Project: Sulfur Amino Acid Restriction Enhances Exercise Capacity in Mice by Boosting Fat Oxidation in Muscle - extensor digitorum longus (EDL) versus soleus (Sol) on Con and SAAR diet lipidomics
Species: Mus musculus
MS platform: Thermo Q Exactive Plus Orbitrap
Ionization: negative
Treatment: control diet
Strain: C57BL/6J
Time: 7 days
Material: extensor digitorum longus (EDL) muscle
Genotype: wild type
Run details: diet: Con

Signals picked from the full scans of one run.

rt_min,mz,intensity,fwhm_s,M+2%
5.57,263.852,1.1e6,31,-
5.57,455.169,5.4e5,35,-
5.57,427.174,5.3e5,20,-
5.57,479.214,4.8e5,27,-
5.57,397.164,4.2e5,35,-
5.57,718.315,3.2e5,7,-
5.57,452.223,2.7e5,20,-
5.57,429.190,2.1e5,34,-
5.59,292.025,1.1e6,24,-
5.59,465.235,7.0e5,27,-
5.59,341.109,5.4e5,57,-
5.59,389.182,4.8e5,57,-
5.59,393.214,4.4e5,31,-
5.59,467.250,3.7e5,45,-
5.59,287.994,3.4e5,53,-
5.59,391.198,3.0e5,45,-
5.59,234.976,2.8e5,46,-
5.59,271.835,2.4e5,27,-
5.59,201.026,2.0e5,35,-
5.59,263.994,1.9e5,17,-
5.59,418.217,1.4e5,41,-
5.62,613.307,3.9e5,38,-
5.62,249.978,3.9e5,32,-
5.64,539.271,6.7e5,30,-
5.66,466.238,1.7e5,21,-
5.66,397.128,1.5e5,7,-
5.69,421.172,3.3e5,13,-
5.71,387.167,1.8e5,42,-
5.73,524.280,1.6e5,39,-
5.76,245.139,1.5e5,31,-
5.78,482.188,1.9e5,42,-
5.78,375.203,1.9e5,44,-
5.80,478.238,2.1e5,44,-
5.80,405.214,1.8e5,41,-
5.83,241.145,1.4e6,39,-
5.83,421.209,1.6e5,32,-
5.85,541.286,1.6e5,34,-
5.85,449.203,1.4e5,28,-
5.85,603.261,1.4e5,20,-
5.87,485.216,3.0e5,53,-
5.87,303.181,2.5e5,42,-
5.90,371.172,2.2e5,44,-
5.94,436.206,2.6e5,35,-
5.97,377.218,3.2e5,52,-
5.99,381.132,4.5e5,38,-
5.99,419.193,4.0e5,59,-
5.99,287.129,3.3e5,17,-
5.99,365.137,1.7e5,35,-
5.99,379.153,1.6e5,39,-
5.99,407.012,1.4e5,6,-
6.01,405.015,5.6e5,10,-
6.01,403.018,5.5e5,10,-
6.01,324.180,1.7e5,7,-
6.01,685.328,1.6e5,21,-
6.04,435.202,9.6e5,36,-
6.04,451.255,3.5e5,56,-
6.04,475.983,2.8e5,7,-
6.04,273.171,2.6e5,28,-
6.06,729.356,1.1e6,14,12
6.06,803.392,6.0e5,14,-
6.06,473.986,2.9e5,7,-
6.06,395.148,1.8e5,39,-
6.06,327.145,1.5e5,41,-
6.08,655.319,1.5e6,15,-
6.08,201.150,4.9e5,13,-
6.08,235.098,4.1e5,29,-
6.08,691.294,3.7e5,14,-
6.08,765.331,2.4e5,11,-
6.08,877.429,2.4e5,13,-
6.08,303.160,2.2e5,24,-
6.08,619.253,1.6e5,6,-
6.11,617.258,4.2e5,21,-
6.11,545.219,1.5e5,8,-
6.11,644.278,1.4e5,13,-
6.13,457.207,1.5e5,39,-
6.13,479.251,1.5e5,41,-
6.15,331.155,2.9e5,21,-
6.20,286.174,1.8e5,18,-
6.20,483.183,1.6e5,10,-
6.22,403.198,8.2e5,57,-
6.22,297.134,2.3e5,50,-
6.22,339.145,1.9e5,45,-
6.22,265.108,1.8e5,43,-
6.25,669.334,1.2e6,25,-
6.25,631.275,9.1e5,31,33
6.25,492.014,6.6e5,11,-
6.25,743.370,5.0e5,21,-
6.27,490.018,6.8e5,11,-
6.27,799.397,4.8e5,18,-
6.27,411.179,4.7e5,17,-
6.27,510.219,4.6e5,39,-
6.27,705.311,4.2e5,15,-
6.27,471.164,2.7e5,10,-
6.27,619.274,2.6e5,10,-
6.27,508.249,2.6e5,39,-
6.27,703.294,2.2e5,6,-
6.27,494.011,2.0e5,6,-
6.27,873.434,1.9e5,8,-
6.27,608.066,1.8e5,18,-
6.29,725.360,9.3e5,33,-
6.29,545.237,7.2e5,24,-
6.29,341.161,5.3e5,64,-
6.29,761.337,3.5e5,14,-
6.32,445.209,6.6e5,47,-
6.34,727.376,1.1e6,19,-
6.34,427.234,8.2e5,33,-
6.34,801.413,5.5e5,17,-
6.34,629.259,4.8e5,19,-
6.34,763.353,3.6e5,13,-
6.34,389.197,3.5e5,7,-
6.34,547.235,3.4e5,29,-
6.34,411.160,3.2e5,17,-
6.34,741.355,3.1e5,14,-
6.34,691.317,3.0e5,10,-
6.36,255.160,1.4e6,19,-
6.36,409.164,1.0e6,12,-
6.36,689.318,7.1e5,17,-
6.36,687.301,6.7e5,33,-
6.36,359.172,5.0e5,62,-
6.36,313.166,3.9e5,52,-
6.36,345.156,3.9e5,22,-
6.36,671.349,3.8e5,17,-
6.36,609.277,3.6e5,15,-
6.36,441.213,3.3e5,17,-
6.36,463.211,2.7e5,6,-
6.39,421.172,1.2e6,10,-
6.39,467.205,8.8e5,18,-
6.39,667.318,6.8e5,22,-
6.39,491.214,6.7e5,12,-
6.39,337.239,5.2e5,15,-
6.39,785.418,4.6e5,15,-
6.39,435.187,3.6e5,13,-
6.39,603.280,3.1e5,8,-
6.39,747.358,3.1e5,8,-
6.39,640.285,3.0e5,17,-
6.39,598.272,2.9e5,13,-
6.39,702.319,2.6e5,7,-
6.41,435.224,1.5e6,63,-
6.41,951.465,6.1e5,8,-
6.41,685.329,5.3e5,8,-
6.43,487.255,1.3e6,29,-
6.43,471.200,1.2e6,14,-
6.43,611.292,1.2e6,11,-
6.43,541.242,1.2e6,29,39
6.43,615.282,1.1e6,21,-
6.43,357.192,8.8e5,30,-
6.43,711.381,8.2e5,19,-
6.43,599.287,6.7e5,32,-
6.43,475.983,6.3e5,7,-
6.43,287.186,5.6e5,25,-
6.43,270.208,5.5e5,6,-
6.43,857.439,5.3e5,14,-
6.43,449.194,5.2e5,7,-
6.43,387.203,5.1e5,70,-
6.43,495.246,5.0e5,7,-
6.43,221.082,4.9e5,28,-
6.43,535.342,4.5e5,22,-
6.43,462.244,4.1e5,11,-
6.43,473.197,3.9e5,36,-
6.43,614.267,3.8e5,18,-
6.43,385.188,3.8e5,15,-
6.43,367.177,3.7e5,22,-
6.43,591.266,3.3e5,17,-
6.45,325.202,1.5e6,53,-
6.45,269.140,1.4e6,17,-
6.45,477.250,1.1e6,12,-
6.45,285.171,1.1e6,39,-
6.45,313.202,1.1e6,40,-
6.45,301.202,1.0e6,33,-
6.45,839.368,9.8e5,7,-
6.45,783.402,8.4e5,22,-
6.45,609.313,8.1e5,39,-
6.45,536.280,7.8e5,28,-
6.45,357.228,7.8e5,65,-
6.45,581.318,7.6e5,15,-
6.45,593.317,7.4e5,30,-
6.45,473.986,7.1e5,7,-
6.45,477.199,6.9e5,8,-
6.45,579.266,6.7e5,35,-
6.45,647.268,4.9e5,8,-
6.45,673.322,4.7e5,14,-
6.45,643.274,4.7e5,14,-
6.45,600.251,4.6e5,12,-
6.45,329.233,4.6e5,22,-
6.45,568.261,4.5e5,18,-
6.45,395.148,4.2e5,6,-
6.45,501.234,4.2e5,21,-
6.45,504.254,4.1e5,17,-
6.45,329.161,4.0e5,25,-
6.45,435.260,3.9e5,17,-
6.45,594.285,3.6e5,15,-
6.45,575.229,3.6e5,6,-
6.45,271.155,3.5e5,56,-
6.45,427.174,3.4e5,7,-
6.45,329.197,3.3e5,6,-
6.45,211.098,3.2e5,35,-
6.45,753.354,3.0e5,14,-
6.45,287.150,2.9e5,11,-
6.48,637.344,1.1e6,24,-
6.48,573.233,1.1e6,11,-
